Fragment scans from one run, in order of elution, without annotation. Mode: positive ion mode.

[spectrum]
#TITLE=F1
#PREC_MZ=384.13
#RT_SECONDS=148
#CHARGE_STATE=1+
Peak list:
99.0440 = 41
111.0441 = 43
173.0958 = 44
175.0756 = 51
187.0753 = 38
201.0912 = 46
213.0910 = 41
215.1074 = 39
229.0861 = 48
231.1020 = 41
257.0800 = 50
261.1125 = 38
275.0925 = 45
285.1117 = 42
303.0866 = 85
303.1228 = 72
320.1161 = 38
321.0986 = 91
331.0846 = 59
331.1187 = 56
339.1131 = 70
348.1095 = 39
349.0903 = 88
349.1359 = 63
366.1168 = 67
367.1012 = 100
367.1528 = 84
368.1381 = 43

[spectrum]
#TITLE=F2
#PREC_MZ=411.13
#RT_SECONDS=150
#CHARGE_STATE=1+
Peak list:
83.0495 = 26
111.0441 = 25
201.0906 = 21
202.1078 = 28
213.0911 = 28
231.1022 = 21
243.1025 = 23
316.1398 = 41
329.1016 = 23
330.0983 = 21
331.0807 = 20
331.1199 = 32
347.1164 = 32
348.1113 = 26
349.0930 = 21
349.1361 = 23
359.1135 = 27
365.1284 = 21
366.1199 = 22
375.1125 = 24
376.1053 = 29
376.1447 = 21
377.1243 = 38
393.1244 = 50
394.1095 = 54
394.1559 = 30
395.1437 = 44
411.1290 = 100

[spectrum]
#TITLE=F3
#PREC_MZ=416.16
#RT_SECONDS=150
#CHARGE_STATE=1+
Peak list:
111.0441 = 12
141.0545 = 16
154.0863 = 59
172.0968 = 100
173.0975 = 13
175.0754 = 14
187.0752 = 13
229.0865 = 16
231.1014 = 13
245.1492 = 61
271.0958 = 18
273.1119 = 14
289.1068 = 16
303.0861 = 11
317.1019 = 25
321.0977 = 15
335.0760 = 15
335.1142 = 28
345.0961 = 15
353.0866 = 14
353.1244 = 17
363.1075 = 27
363.1447 = 12
364.1088 = 13
381.0814 = 17
381.1202 = 31
382.1188 = 16
399.1304 = 21

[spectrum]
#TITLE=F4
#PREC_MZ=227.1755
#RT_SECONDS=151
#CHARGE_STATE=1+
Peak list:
83.0857 = 4
96.0807 = 5
100.1121 = 100
101.1153 = 9
114.0913 = 8
209.1648 = 33
210.1681 = 6
227.1755 = 63

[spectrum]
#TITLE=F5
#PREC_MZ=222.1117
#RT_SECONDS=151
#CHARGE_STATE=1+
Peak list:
87.0442 = 3
91.0543 = 5
117.0546 = 27
119.0494 = 9
120.0807 = 50
135.0442 = 5
135.0799 = 4
147.0673 = 8
149.0236 = 9
149.0594 = 5
161.0835 = 5
163.0389 = 10
163.0752 = 9
166.0863 = 34
176.0707 = 3
176.1070 = 44
176.9799 = 7
177.0547 = 7
177.1013 = 11
178.0858 = 6
178.1226 = 12
199.9968 = 8
204.0651 = 3
204.1020 = 59
204.1382 = 4
205.1062 = 10
205.1337 = 25
222.1125 = 100

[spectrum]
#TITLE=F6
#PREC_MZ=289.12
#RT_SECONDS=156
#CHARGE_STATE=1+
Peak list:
83.0493 = 6
95.0493 = 9
96.0445 = 8
98.0602 = 7
109.0285 = 6
109.0649 = 10
111.0445 = 7
121.0649 = 6
126.0549 = 24
137.0599 = 9
138.0549 = 100
139.0753 = 6
144.0656 = 22
155.1181 = 9
157.0837 = 39
165.0546 = 6
167.0704 = 9
168.0657 = 25
181.0855 = 6
186.0762 = 13
209.0809 = 8
227.0911 = 7
237.0768 = 7
249.1572 = 30
255.0868 = 11
257.1292 = 7
267.0813 = 8
273.0959 = 8

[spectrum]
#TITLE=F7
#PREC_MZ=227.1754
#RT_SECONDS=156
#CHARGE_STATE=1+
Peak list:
83.0857 = 4
100.1121 = 100
101.1153 = 8
209.1648 = 29
210.1682 = 5
227.1755 = 40

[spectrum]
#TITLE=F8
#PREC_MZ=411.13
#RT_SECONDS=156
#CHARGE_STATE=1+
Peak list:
111.0443 = 23
201.0905 = 24
227.1064 = 23
229.0864 = 23
241.0860 = 23
245.0806 = 23
285.1130 = 23
302.1049 = 34
303.1243 = 24
329.1037 = 23
330.0997 = 22
331.1194 = 35
347.1165 = 33
348.1099 = 43
349.0926 = 23
349.1328 = 31
359.1143 = 27
366.1209 = 27
375.1136 = 30
376.1006 = 44
377.0874 = 25
377.1276 = 58
393.1245 = 71
394.1111 = 73
394.1604 = 39
395.0979 = 23
395.1418 = 47
411.1263 = 100

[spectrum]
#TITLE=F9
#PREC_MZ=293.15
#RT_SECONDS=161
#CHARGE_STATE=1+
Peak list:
85.0285 = 4
95.0493 = 5
99.0441 = 4
110.0602 = 4
111.0438 = 6
124.0758 = 4
125.0598 = 4
133.1012 = 4
157.0861 = 11
174.0914 = 4
188.1073 = 4
202.0867 = 4
204.1016 = 5
206.1181 = 4
216.1233 = 6
230.0813 = 5
230.1176 = 6
234.1130 = 4
247.1442 = 12
248.0904 = 6
248.1272 = 6
258.1124 = 6
262.1056 = 7
275.1015 = 9
275.1389 = 24
276.0870 = 10
276.1231 = 30
293.1500 = 100

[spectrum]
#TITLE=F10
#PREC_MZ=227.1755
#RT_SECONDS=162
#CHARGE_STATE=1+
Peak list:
83.0857 = 4
100.1121 = 100
101.1154 = 8
209.1649 = 28
210.1683 = 5
227.1756 = 39

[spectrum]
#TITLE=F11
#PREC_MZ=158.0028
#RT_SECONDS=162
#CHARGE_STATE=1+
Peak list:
78.9973 = 10
88.9685 = 4
90.9478 = 6
97.0076 = 40
100.0757 = 10
106.9920 = 43
107.9505 = 4
125.0025 = 100
125.9610 = 6
128.9507 = 26
135.9454 = 13
146.9614 = 17
153.9560 = 10

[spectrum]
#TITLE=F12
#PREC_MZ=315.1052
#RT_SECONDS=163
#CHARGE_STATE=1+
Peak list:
86.0967 = 25
87.0442 = 36
89.1075 = 22
95.0493 = 19
109.0648 = 17
135.0803 = 19
147.0803 = 20
149.0602 = 21
163.0756 = 25
175.0755 = 18
189.0910 = 20
191.0700 = 28
205.0865 = 22
207.1010 = 21
233.0800 = 17
235.0956 = 34
251.0916 = 18
252.0873 = 20
253.1086 = 17
263.0914 = 22
280.0826 = 19
280.1186 = 20
281.0652 = 18
281.1017 = 43
298.0924 = 19
298.1283 = 33
299.1131 = 26
315.1032 = 100

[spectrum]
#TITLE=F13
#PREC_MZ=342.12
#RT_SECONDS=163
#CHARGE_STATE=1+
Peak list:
111.0442 = 44
147.0805 = 44
161.0960 = 44
175.0754 = 49
177.0912 = 55
189.0909 = 50
191.1070 = 42
205.0859 = 58
215.0701 = 42
233.0808 = 65
251.0883 = 45
253.1543 = 47
261.0761 = 70
261.1119 = 52
278.1032 = 51
279.0841 = 65
289.1066 = 48
296.1137 = 41
297.1451 = 53
299.1598 = 71
306.0984 = 56
307.0845 = 54
307.1166 = 71
324.1076 = 77
325.0961 = 67
325.1414 = 86
326.1235 = 48
342.1205 = 100

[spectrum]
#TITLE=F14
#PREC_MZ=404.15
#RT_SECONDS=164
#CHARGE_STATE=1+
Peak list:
83.0493 = 41
91.0542 = 20
95.0492 = 41
99.0441 = 20
111.0441 = 41
141.0549 = 31
149.0595 = 31
189.0903 = 20
201.0909 = 32
217.0865 = 40
233.0803 = 20
259.0952 = 20
277.1079 = 47
287.0919 = 20
305.1014 = 55
309.0966 = 36
323.0748 = 39
323.1124 = 78
333.0966 = 47
333.1347 = 31
341.1200 = 46
351.0700 = 25
351.1076 = 100
351.1457 = 32
369.1200 = 95
370.1227 = 20
387.1132 = 88
387.1585 = 37

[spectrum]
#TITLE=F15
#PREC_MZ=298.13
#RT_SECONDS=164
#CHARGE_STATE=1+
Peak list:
87.0442 = 22
95.0493 = 25
109.0647 = 26
111.0440 = 34
119.0856 = 24
124.0757 = 26
135.0808 = 23
135.1016 = 33
147.0808 = 25
163.0752 = 25
165.0914 = 27
173.0962 = 23
175.0757 = 38
177.0912 = 25
189.0908 = 34
193.0856 = 27
203.0702 = 28
208.0971 = 23
217.0859 = 33
235.0947 = 41
236.0919 = 21
238.1068 = 31
263.0896 = 33
280.0817 = 22
280.1179 = 36
281.1100 = 64
282.0980 = 22
298.1286 = 100

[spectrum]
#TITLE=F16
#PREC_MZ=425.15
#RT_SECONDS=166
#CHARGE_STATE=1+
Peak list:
83.0494 = 30
95.0491 = 28
121.0647 = 31
147.0802 = 30
185.0961 = 31
199.0755 = 31
201.0911 = 33
213.0910 = 29
255.1008 = 44
275.0908 = 30
283.0947 = 31
301.1065 = 35
316.1192 = 31
343.1180 = 30
345.0984 = 48
362.1266 = 48
373.0909 = 29
373.1313 = 44
379.1034 = 30
389.1261 = 50
390.1202 = 79
391.0976 = 62
391.1422 = 41
407.1485 = 62
408.1312 = 89
409.1063 = 58
409.1562 = 41
425.1508 = 100

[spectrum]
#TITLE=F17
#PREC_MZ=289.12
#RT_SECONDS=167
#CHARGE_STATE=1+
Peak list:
83.0493 = 9
95.0493 = 9
101.0599 = 8
105.0701 = 7
109.0650 = 7
111.0442 = 10
113.0599 = 7
121.0647 = 8
127.0393 = 8
137.0600 = 8
138.0554 = 8
147.0810 = 8
149.0597 = 9
151.0754 = 11
154.0865 = 7
157.0838 = 52
163.0759 = 8
167.0706 = 9
179.0707 = 9
181.0862 = 7
195.0656 = 9
209.0814 = 12
237.0759 = 8
249.1572 = 100
255.0867 = 17
257.1296 = 13
267.0823 = 10
273.0968 = 12

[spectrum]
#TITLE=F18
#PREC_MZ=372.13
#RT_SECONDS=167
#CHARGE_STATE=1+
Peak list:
89.0598 = 59
133.0858 = 47
137.0594 = 37
175.0754 = 38
187.0756 = 41
189.0904 = 46
191.0703 = 35
201.0911 = 40
203.0703 = 40
217.0870 = 50
219.1021 = 37
245.0804 = 40
263.0917 = 51
273.1098 = 45
277.1071 = 37
291.0859 = 78
291.1226 = 63
301.1066 = 38
309.0936 = 75
319.0858 = 65
319.1181 = 62
327.1125 = 36
336.1084 = 39
337.0902 = 100
337.1279 = 69
354.1181 = 63
355.0969 = 63
355.1426 = 37

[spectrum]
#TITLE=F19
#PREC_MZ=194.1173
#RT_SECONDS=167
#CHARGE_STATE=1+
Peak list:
93.0701 = 2
107.0491 = 3
107.0856 = 2
121.0648 = 2
135.0441 = 30
135.0806 = 2
136.0475 = 3
136.0757 = 4
149.0598 = 2
149.0960 = 2
150.0913 = 3
151.0755 = 3
151.0991 = 3
160.0808 = 2
161.0837 = 3
162.0916 = 3
163.0865 = 3
166.0503 = 2
167.0710 = 2
176.0711 = 2
176.1068 = 14
177.1025 = 2
178.0859 = 1
179.0941 = 7
194.1175 = 100

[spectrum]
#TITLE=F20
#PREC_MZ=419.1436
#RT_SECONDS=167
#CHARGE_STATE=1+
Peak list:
83.0493 = 12
95.0492 = 13
99.0442 = 7
109.0647 = 6
111.0439 = 6
125.0600 = 6
133.0649 = 7
137.0601 = 7
141.0547 = 6
153.0544 = 13
163.0753 = 6
167.0704 = 11
187.0750 = 6
189.0914 = 12
203.0697 = 7
293.1009 = 11
321.0967 = 13
339.1070 = 14
349.0912 = 10
349.1301 = 7
367.1012 = 21
385.1082 = 25
385.1535 = 6
401.1291 = 21
402.1205 = 13
402.1614 = 19
403.1126 = 6
419.1448 = 100

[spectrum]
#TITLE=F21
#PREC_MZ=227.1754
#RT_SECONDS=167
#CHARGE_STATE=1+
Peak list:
100.1121 = 100
101.1153 = 8
209.1649 = 27
210.1682 = 5
227.1755 = 39

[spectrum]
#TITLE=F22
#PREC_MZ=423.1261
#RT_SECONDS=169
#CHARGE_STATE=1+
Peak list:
83.0495 = 19
95.0492 = 19
101.0600 = 20
111.0441 = 27
121.0648 = 12
137.0599 = 18
159.0808 = 19
203.0707 = 11
215.0706 = 12
227.1066 = 18
243.1016 = 17
313.1076 = 19
317.1041 = 11
342.1017 = 21
343.1197 = 22
359.1167 = 31
360.1087 = 22
361.1332 = 22
377.1293 = 12
387.1137 = 25
388.1434 = 25
389.1272 = 26
405.1198 = 40
405.1657 = 27
406.1058 = 42
406.1624 = 53
407.1407 = 30
423.1272 = 100

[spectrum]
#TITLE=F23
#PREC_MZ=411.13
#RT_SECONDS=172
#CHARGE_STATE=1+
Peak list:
111.0442 = 46
199.0752 = 37
243.1019 = 37
249.1584 = 55
255.1016 = 46
257.1175 = 38
269.0798 = 43
285.1108 = 51
287.0927 = 43
303.1235 = 41
313.1068 = 47
329.1026 = 48
331.1181 = 48
347.1133 = 63
348.1102 = 62
349.1299 = 53
359.1121 = 71
365.1267 = 42
375.1087 = 61
376.1007 = 59
377.0868 = 46
377.1275 = 62
393.1204 = 77
394.1086 = 78
394.1554 = 49
395.0973 = 37
395.1407 = 72
411.1284 = 100

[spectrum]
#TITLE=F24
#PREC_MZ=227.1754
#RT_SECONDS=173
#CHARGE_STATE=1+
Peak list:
83.0857 = 4
100.1121 = 100
101.1154 = 8
209.1649 = 29
210.1682 = 5
227.1755 = 40

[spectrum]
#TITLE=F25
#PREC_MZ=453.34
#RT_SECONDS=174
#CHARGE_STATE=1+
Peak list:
100.1121 = 40
209.1649 = 22
227.1756 = 100
228.1789 = 15

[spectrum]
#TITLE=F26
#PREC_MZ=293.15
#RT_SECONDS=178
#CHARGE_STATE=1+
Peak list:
95.0492 = 6
97.0648 = 4
109.0649 = 4
110.0602 = 4
111.0440 = 4
122.0599 = 5
124.0756 = 6
131.0853 = 5
133.1011 = 5
159.0805 = 4
174.0918 = 4
202.0866 = 5
204.1016 = 5
230.0809 = 5
230.1177 = 10
234.1123 = 5
247.1469 = 7
248.0928 = 5
248.1270 = 10
249.1239 = 5
258.1134 = 6
261.1306 = 5
262.1055 = 11
275.1018 = 7
275.1383 = 23
276.0872 = 9
276.1228 = 42
293.1504 = 100

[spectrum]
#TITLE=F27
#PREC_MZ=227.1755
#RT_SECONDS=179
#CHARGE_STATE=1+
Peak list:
83.0857 = 4
100.1121 = 100
101.1154 = 8
209.1649 = 32
210.1681 = 5
227.1756 = 44

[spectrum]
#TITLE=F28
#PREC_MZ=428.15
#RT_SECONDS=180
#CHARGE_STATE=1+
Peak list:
95.0492 = 38
111.0441 = 55
125.0597 = 33
185.0960 = 34
213.0909 = 42
215.1069 = 40
217.0861 = 39
227.1067 = 40
243.1011 = 37
257.1162 = 36
259.0965 = 36
273.1118 = 39
283.0958 = 40
285.1130 = 34
287.0909 = 53
301.1064 = 53
305.1022 = 45
319.1178 = 60
329.1017 = 64
329.1390 = 33
347.1135 = 87
357.0968 = 35
365.1248 = 64
375.1079 = 65
393.1172 = 100
394.1207 = 39
411.1316 = 80
428.1470 = 47

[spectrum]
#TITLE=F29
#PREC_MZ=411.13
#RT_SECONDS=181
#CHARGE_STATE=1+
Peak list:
157.1012 = 39
173.0961 = 44
201.0912 = 51
215.1074 = 62
243.1010 = 62
269.1173 = 47
273.1121 = 39
283.0974 = 40
285.1124 = 52
287.0914 = 49
301.1083 = 48
313.1068 = 59
329.1023 = 46
331.1190 = 80
347.1160 = 54
348.1092 = 42
348.1468 = 55
349.1312 = 68
359.1122 = 61
366.1236 = 46
375.1053 = 55
376.1064 = 58
376.1413 = 48
377.1250 = 100
393.1195 = 99
394.1080 = 82
394.1549 = 51
395.1389 = 72

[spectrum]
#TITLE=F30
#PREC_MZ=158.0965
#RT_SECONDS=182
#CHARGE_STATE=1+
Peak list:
78.9973 = 4
88.9685 = 2
90.9477 = 2
97.0076 = 16
106.9920 = 17
107.9505 = 2
125.0025 = 39
125.9609 = 3
128.9507 = 11
135.9454 = 6
146.9613 = 8
153.9559 = 4
158.0965 = 100

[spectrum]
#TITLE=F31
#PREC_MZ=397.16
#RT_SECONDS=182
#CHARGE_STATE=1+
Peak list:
83.0493 = 31
111.0442 = 34
199.1118 = 31
201.0915 = 35
215.1068 = 40
229.0860 = 33
231.1012 = 32
243.1017 = 36
259.0962 = 31
271.0967 = 32
273.1120 = 30
315.1238 = 31
317.1024 = 44
333.0975 = 41
334.1295 = 38
335.1133 = 43
345.1331 = 32
351.1090 = 33
352.1401 = 30
361.1322 = 34
362.1261 = 58
363.1082 = 67
379.0981 = 48
379.1504 = 55
380.0976 = 33
380.1358 = 89
381.1163 = 76
397.1568 = 100

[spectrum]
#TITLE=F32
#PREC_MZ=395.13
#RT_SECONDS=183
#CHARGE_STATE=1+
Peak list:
83.0493 = 22
109.0649 = 25
111.0440 = 23
175.0758 = 21
201.0909 = 27
203.1074 = 21
239.1070 = 22
243.1015 = 21
271.0960 = 21
285.1128 = 28
290.1041 = 22
313.1074 = 22
314.1049 = 27
315.1234 = 26
331.1195 = 38
332.1155 = 36
333.1392 = 24
349.1353 = 22
350.1282 = 26
359.1161 = 26
360.1066 = 32
361.1292 = 27
363.1178 = 22
377.1310 = 71
378.1180 = 100
378.1601 = 24
379.1061 = 22
379.1491 = 31

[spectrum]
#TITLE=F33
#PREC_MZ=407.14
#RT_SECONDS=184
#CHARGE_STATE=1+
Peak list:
99.0443 = 12
109.0648 = 17
111.0440 = 16
119.0858 = 10
125.0598 = 8
131.0853 = 13
135.0805 = 8
137.0598 = 12
149.0599 = 12
175.0755 = 14
191.0698 = 8
261.1306 = 37
283.0949 = 11
315.1270 = 13
316.1171 = 12
343.1201 = 16
344.1140 = 18
346.1300 = 14
361.1346 = 14
362.1270 = 19
372.1094 = 17
373.1394 = 10
375.1146 = 8
389.1292 = 36
390.1137 = 37
390.1668 = 30
391.1478 = 21
407.1375 = 100

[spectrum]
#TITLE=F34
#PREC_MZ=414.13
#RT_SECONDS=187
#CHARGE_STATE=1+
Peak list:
109.0648 = 39
111.0440 = 39
173.0958 = 36
187.0755 = 33
215.1069 = 38
227.1063 = 38
229.0862 = 43
245.0804 = 35
259.0964 = 36
273.0764 = 37
273.1118 = 42
287.0910 = 43
287.1276 = 34
305.1020 = 42
315.0860 = 37
315.1223 = 53
319.1176 = 42
333.0968 = 78
333.1337 = 55
351.1046 = 79
361.0933 = 58
361.1296 = 88
379.0989 = 100
379.1440 = 89
380.1393 = 34
396.1290 = 35
397.1051 = 64
397.1527 = 49

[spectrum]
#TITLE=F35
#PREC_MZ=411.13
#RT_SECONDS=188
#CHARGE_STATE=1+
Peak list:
147.0805 = 51
163.0755 = 44
173.0961 = 47
201.0911 = 44
213.0911 = 44
215.1071 = 46
241.0862 = 47
243.1024 = 44
255.1015 = 48
285.1125 = 50
287.0922 = 47
303.1239 = 60
313.1063 = 61
329.1022 = 50
331.1185 = 67
333.0988 = 48
347.1125 = 66
348.1087 = 59
349.1314 = 54
359.1122 = 58
366.1208 = 49
375.1099 = 50
376.1017 = 65
377.1255 = 97
393.1196 = 100
394.1149 = 73
394.1615 = 72
395.1381 = 84

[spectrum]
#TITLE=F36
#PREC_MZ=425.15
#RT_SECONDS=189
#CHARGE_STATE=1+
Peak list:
173.0968 = 37
201.0912 = 44
229.1227 = 37
241.0859 = 48
257.1180 = 40
271.0959 = 41
273.1130 = 42
299.1276 = 53
301.1077 = 38
327.1229 = 47
343.1186 = 51
344.1160 = 43
345.0962 = 63
345.1339 = 59
347.1143 = 47
361.1287 = 75
362.1261 = 47
363.1060 = 71
371.1131 = 42
373.1316 = 67
389.1245 = 50
390.1185 = 70
391.1034 = 54
391.1454 = 85
407.1400 = 79
408.1287 = 100
409.1142 = 54
409.1545 = 46

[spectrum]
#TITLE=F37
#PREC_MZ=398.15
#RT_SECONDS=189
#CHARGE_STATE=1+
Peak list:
83.0494 = 30
111.0441 = 36
163.0755 = 31
189.0910 = 31
201.0913 = 38
213.0907 = 33
227.1068 = 48
229.0858 = 44
231.1019 = 31
243.1008 = 36
245.1157 = 36
257.0808 = 39
271.0965 = 39
273.1122 = 35
275.0881 = 38
289.1074 = 44
299.0908 = 45
299.1273 = 36
317.1023 = 83
335.1139 = 82
345.0975 = 60
345.1344 = 36
353.1233 = 33
363.1054 = 100
363.1519 = 36
380.1393 = 48
381.1163 = 95
382.1157 = 31

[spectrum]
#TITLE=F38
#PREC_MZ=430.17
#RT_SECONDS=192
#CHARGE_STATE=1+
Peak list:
86.0966 = 43
111.0441 = 36
205.0859 = 32
227.1067 = 40
229.1209 = 32
243.1013 = 43
245.1170 = 33
259.0961 = 32
275.0919 = 32
285.1118 = 40
289.1061 = 47
303.1223 = 34
317.1017 = 41
331.1176 = 78
335.1122 = 41
349.0910 = 45
349.1290 = 78
350.1287 = 36
359.1120 = 55
363.1091 = 33
367.1031 = 42
367.1399 = 44
377.0854 = 39
377.1253 = 86
378.1249 = 36
395.0954 = 57
395.1377 = 100
413.1435 = 40

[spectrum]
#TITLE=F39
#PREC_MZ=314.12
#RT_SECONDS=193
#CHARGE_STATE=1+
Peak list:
95.0491 = 41
105.0697 = 39
133.1013 = 32
147.0804 = 33
161.0961 = 37
163.0755 = 42
177.0909 = 40
189.0910 = 35
191.0702 = 63
205.0867 = 64
208.0963 = 33
219.0657 = 36
233.0810 = 68
233.1159 = 34
236.0915 = 32
237.0731 = 35
250.1066 = 47
251.0892 = 55
254.1028 = 31
261.1122 = 34
268.1184 = 33
278.1020 = 41
279.0864 = 66
279.1234 = 43
296.1111 = 100
297.0965 = 73
297.1353 = 37
314.1235 = 66

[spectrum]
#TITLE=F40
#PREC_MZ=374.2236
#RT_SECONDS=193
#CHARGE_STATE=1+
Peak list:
95.0492 = 10
154.0863 = 85
155.0895 = 10
171.1141 = 11
172.0970 = 79
173.0986 = 14
177.0913 = 11
186.1125 = 100
187.0754 = 10
187.1153 = 18
191.0701 = 10
201.0905 = 12
205.0854 = 13
215.1071 = 9
219.1016 = 10
229.0856 = 11
233.0811 = 12
247.0966 = 16
265.1078 = 10
275.0911 = 20
279.0843 = 13
293.1015 = 24
311.1123 = 18
321.0959 = 24
321.1331 = 13
339.1078 = 35
340.1096 = 10
357.1161 = 14

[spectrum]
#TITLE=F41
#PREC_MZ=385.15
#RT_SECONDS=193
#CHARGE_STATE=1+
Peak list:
173.0960 = 39
201.0905 = 34
203.1068 = 33
215.1067 = 38
217.0862 = 32
231.1024 = 33
243.1019 = 31
245.0791 = 37
259.0959 = 34
261.1123 = 34
277.1075 = 31
287.0910 = 39
287.1274 = 36
305.1019 = 57
305.1385 = 32
321.0985 = 38
322.1316 = 39
323.1127 = 58
333.0997 = 58
333.1288 = 52
350.1254 = 39
351.1077 = 89
351.1451 = 59
367.0965 = 35
367.1442 = 32
368.1354 = 62
369.1156 = 60
385.1444 = 100

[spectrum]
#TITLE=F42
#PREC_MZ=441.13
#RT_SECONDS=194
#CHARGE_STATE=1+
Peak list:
83.0494 = 33
109.0648 = 27
143.0858 = 29
183.1169 = 27
199.1115 = 37
211.1122 = 28
269.1169 = 32
297.1121 = 34
299.1268 = 34
301.1067 = 29
315.1218 = 55
317.1028 = 31
343.1187 = 58
359.1141 = 34
360.1131 = 36
361.0910 = 27
361.1280 = 72
378.1225 = 37
379.1416 = 39
389.1231 = 77
405.1201 = 28
406.1171 = 34
407.0925 = 31
407.1386 = 85
423.1310 = 60
424.1210 = 46
425.1536 = 47
441.1245 = 100

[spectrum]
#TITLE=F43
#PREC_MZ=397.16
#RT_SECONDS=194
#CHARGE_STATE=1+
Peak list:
97.0285 = 41
185.0957 = 46
201.0912 = 50
213.0907 = 44
217.0862 = 40
229.0855 = 43
243.1009 = 41
245.1168 = 48
259.0954 = 40
287.1277 = 42
305.1017 = 39
317.1021 = 58
317.1391 = 43
320.1135 = 44
333.0968 = 39
333.1362 = 44
334.1301 = 47
335.1136 = 59
345.0970 = 44
352.1404 = 43
361.1347 = 42
362.1272 = 80
363.1045 = 91
363.1448 = 45
379.1063 = 43
379.1490 = 56
380.1362 = 100
381.1160 = 84

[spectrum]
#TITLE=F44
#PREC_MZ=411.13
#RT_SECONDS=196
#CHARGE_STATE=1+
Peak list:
95.0494 = 37
109.0649 = 31
111.0441 = 38
201.0909 = 40
211.1125 = 32
213.0932 = 39
227.1064 = 41
241.1224 = 33
243.1013 = 32
285.1123 = 36
287.0916 = 39
301.1068 = 38
313.1065 = 50
329.1015 = 39
331.1184 = 63
347.1141 = 45
348.1108 = 41
349.1313 = 36
359.1109 = 49
365.1221 = 43
375.1110 = 37
376.1050 = 45
376.1454 = 42
377.1235 = 100
393.1142 = 65
394.1147 = 56
394.1579 = 66
395.1352 = 66

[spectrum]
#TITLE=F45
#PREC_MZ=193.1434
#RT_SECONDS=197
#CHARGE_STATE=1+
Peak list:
105.0701 = 6
107.0491 = 6
117.0910 = 30
119.0857 = 4
135.0440 = 100
136.0757 = 7
147.0800 = 4
148.0757 = 12
166.0859 = 5
166.1224 = 5
176.0704 = 12

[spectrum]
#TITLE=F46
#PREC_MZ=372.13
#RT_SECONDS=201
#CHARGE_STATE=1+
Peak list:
89.0599 = 37
95.0492 = 32
109.0648 = 31
117.0548 = 36
163.0755 = 32
167.0707 = 31
177.0911 = 31
189.0902 = 33
201.0903 = 37
203.0698 = 39
203.1054 = 39
205.0859 = 33
217.0863 = 38
231.1022 = 38
245.0805 = 42
263.0891 = 42
273.1121 = 55
291.0866 = 47
291.1227 = 59
301.1063 = 42
309.0968 = 64
309.1331 = 35
319.0809 = 40
319.1177 = 69
337.0916 = 74
337.1283 = 100
355.0959 = 43
355.1420 = 51

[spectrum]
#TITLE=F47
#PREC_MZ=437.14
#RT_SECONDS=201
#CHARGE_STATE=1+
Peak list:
95.0492 = 16
99.0442 = 17
109.0650 = 13
138.0551 = 8
139.0388 = 14
147.0805 = 9
151.0753 = 14
161.0599 = 14
197.0957 = 17
239.1068 = 16
243.1011 = 15
285.1124 = 16
313.1066 = 13
329.1373 = 11
355.1200 = 13
373.1309 = 8
374.1267 = 19
375.1457 = 18
392.1390 = 14
401.1278 = 16
402.1224 = 19
403.1434 = 21
405.1267 = 15
419.1376 = 26
420.1248 = 34
420.1786 = 13
421.1566 = 19
437.1462 = 100

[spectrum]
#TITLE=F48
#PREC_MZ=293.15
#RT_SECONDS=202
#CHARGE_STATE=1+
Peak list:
124.0757 = 8
133.1013 = 6
136.0755 = 9
154.0495 = 10
159.0802 = 7
161.0956 = 6
173.0954 = 8
188.1068 = 8
201.0914 = 7
202.0865 = 7
202.1224 = 8
204.1020 = 8
204.1379 = 8
216.1023 = 8
230.1176 = 22
232.1341 = 7
234.1124 = 9
247.1469 = 10
248.0910 = 9
248.1271 = 24
258.1125 = 21
261.1232 = 7
262.1062 = 19
275.1016 = 11
275.1382 = 29
276.0877 = 10
276.1229 = 58
293.1494 = 100

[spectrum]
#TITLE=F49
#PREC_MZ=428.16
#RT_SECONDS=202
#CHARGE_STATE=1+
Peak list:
83.0492 = 24
95.0491 = 23
99.0439 = 31
111.0441 = 22
213.0912 = 23
215.1068 = 26
229.0861 = 23
255.1016 = 26
259.0964 = 29
273.1119 = 28
283.0955 = 27
287.0912 = 31
301.1064 = 36
305.1017 = 26
319.1172 = 41
329.1011 = 41
329.1394 = 28
333.0967 = 22
347.1128 = 66
347.1490 = 28
357.1329 = 24
365.1230 = 47
375.1045 = 42
375.1455 = 28
379.1027 = 23
393.1161 = 100
394.1127 = 33
411.1275 = 55

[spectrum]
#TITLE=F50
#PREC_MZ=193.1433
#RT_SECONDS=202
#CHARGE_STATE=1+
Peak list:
91.0542 = 4
97.0647 = 4
99.0804 = 4
105.0700 = 6
107.0490 = 5
117.0910 = 52
118.0944 = 4
119.0855 = 4
133.0648 = 6
135.0440 = 100
136.0759 = 8
147.0807 = 9
148.0750 = 6
176.0703 = 18
176.1063 = 8

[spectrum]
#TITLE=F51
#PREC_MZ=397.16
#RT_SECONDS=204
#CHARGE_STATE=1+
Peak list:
199.1122 = 46
201.0902 = 64
227.1066 = 61
259.0961 = 50
271.0964 = 49
273.1122 = 54
287.0916 = 47
287.1267 = 45
289.1066 = 51
315.1226 = 56
316.1219 = 49
317.1014 = 75
317.1389 = 53
333.0982 = 47
334.1312 = 74
335.1139 = 54
345.0958 = 52
345.1349 = 56
361.1301 = 53
362.1267 = 61
363.1038 = 89
363.1484 = 91
366.1185 = 47
379.0974 = 50
379.1473 = 93
380.1349 = 100
381.1147 = 76
381.1571 = 45

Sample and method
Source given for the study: environmental samples
MS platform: Q Exactive
Preparation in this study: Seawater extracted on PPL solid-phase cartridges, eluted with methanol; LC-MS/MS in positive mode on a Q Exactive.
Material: seawater dissolved organic matter
Extract: PPL solid-phase extraction
Method: positive mode
Data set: Marine DOM Hawaii K-Bay Survey
